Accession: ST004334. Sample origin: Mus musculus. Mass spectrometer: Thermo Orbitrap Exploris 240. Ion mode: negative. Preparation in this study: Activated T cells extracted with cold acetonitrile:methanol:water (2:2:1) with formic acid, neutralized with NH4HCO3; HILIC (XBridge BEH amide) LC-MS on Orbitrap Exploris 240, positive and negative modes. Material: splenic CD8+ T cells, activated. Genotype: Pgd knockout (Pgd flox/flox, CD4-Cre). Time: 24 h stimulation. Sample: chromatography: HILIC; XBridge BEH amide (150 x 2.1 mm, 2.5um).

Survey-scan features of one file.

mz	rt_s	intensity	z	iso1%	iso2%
114.936	66	1.8e6	-	-	-
114.936	72	1.7e6	-	-	-
194.906	80	1.8e6	-	-	-
114.936	82	1.6e6	-	-	-
114.936	92	1.5e6	-	-	-
94.981	95	1.8e6	-	-	-
274.126	107	1.7e6	2	22	-
273.127	108	1.8e7	2	28	-
94.981	108	2.8e6	-	-	-
194.906	108	1.8e6	-	-	-
272.120	108	1.3e6	2	29	-
123.902	108	1.2e6	-	-	-
287.143	108	1.2e6	2	29	-
280.135	108	1.0e6	2	26	-
125.900	108	9.0e5	-	-	-
281.060	109	9.9e5	1	4	-
116.929	109	9.4e5	-	-	-
259.112	111	1.8e6	2	23	-
484.306	113	1.6e6	-	-	-
146.908	113	1.3e6	-	-	-
485.282	114	2.0e7	1	32	6
547.283	114	2.1e6	1	33	6
114.936	114	1.6e6	-	-	-
265.148	114	1.4e6	1	10	4
230.997	114	1.1e6	1	7	4
311.169	115	5.8e6	1	18	4
325.185	115	4.7e6	1	18	4
339.199	115	2.8e6	1	19	3
187.007	116	6.2e6	1	7	4
297.153	116	2.0e6	1	16	3
172.991	116	1.8e6	1	6	4
188.986	116	1.1e6	1	5	3
146.909	118	2.9e6	1	2	45
126.905	119	1.1e6	-	-	-
112.986	121	9.1e5	-	-	-
371.058	125	4.1e6	1	22	4
94.981	125	2.1e6	-	-	-
146.909	126	2.4e6	-	-	-
194.906	127	9.4e5	-	-	-
271.228	131	2.1e6	1	16	-
482.175	131	1.4e6	1	20	10
327.233	132	1.5e7	1	25	2
370.277	132	8.8e6	1	24	4
277.145	132	2.0e6	1	16	-
114.936	132	1.3e6	-	-	-
356.262	132	1.1e6	1	20	-
89.024	132	9.3e5	-	-	-
359.294	132	9.2e5	1	22	-
342.246	133	1.3e7	1	21	4
331.265	133	7.9e6	1	24	2
654.303	133	5.0e6	1	28	5
311.296	133	3.3e6	1	22	-
146.908	133	1.7e6	-	-	-
309.280	133	1.6e6	1	22	-
626.272	133	1.6e6	1	25	5
303.233	134	2.0e7	1	21	2
305.249	134	8.7e6	1	21	-
329.249	134	7.6e6	1	21	2
307.264	134	1.8e6	1	22	-
297.280	134	1.1e6	1	21	-
283.264	135	4.0e8	1	20	2
281.249	135	6.2e7	1	20	5
567.536	135	4.0e6	1	39	-
207.139	135	1.5e6	1	12	-
70.817	135	1.2e6	-	-	-
565.520	135	1.1e6	1	50	-
379.251	135	9.6e5	1	21	-
301.218	135	8.8e5	1	22	-
269.249	136	2.9e7	1	16	1
279.233	136	2.2e7	1	18	3
352.039	136	2.0e6	2	51	-
314.216	136	1.5e6	-	-	-
255.233	137	7.3e8	1	18	1
539.504	137	5.0e6	1	34	7
267.233	137	2.7e6	1	14	-
146.966	137	1.7e6	-	-	-
227.692	137	1.6e6	-	-	-
277.217	137	1.4e6	1	21	-
256.227	137	1.1e6	-	-	-
91.022	137	1.0e6	-	-	-
537.489	137	9.5e5	1	41	-
511.473	138	8.3e6	1	32	6
253.218	138	8.2e6	1	15	17
351.219	138	1.9e6	1	11	-
202.079	138	1.6e6	1	22	-
820.188	138	1.1e6	1	58	44
409.310	138	9.8e5	1	37	-
482.294	138	9.6e5	1	30	-
241.217	139	2.3e7	1	16	1
447.133	139	1.9e6	1	24	-
746.169	139	1.4e6	1	53	43
672.150	139	1.2e6	1	51	37
227.202	140	4.9e7	1	16	1
598.131	140	1.1e6	1	39	34
213.186	141	4.5e6	1	12	-
297.243	141	1.5e6	1	19	-
239.060	142	1.1e7	-	-	-
293.176	142	2.4e6	1	16	-
296.259	142	1.9e6	1	15	-
243.899	142	1.5e6	-	-	-
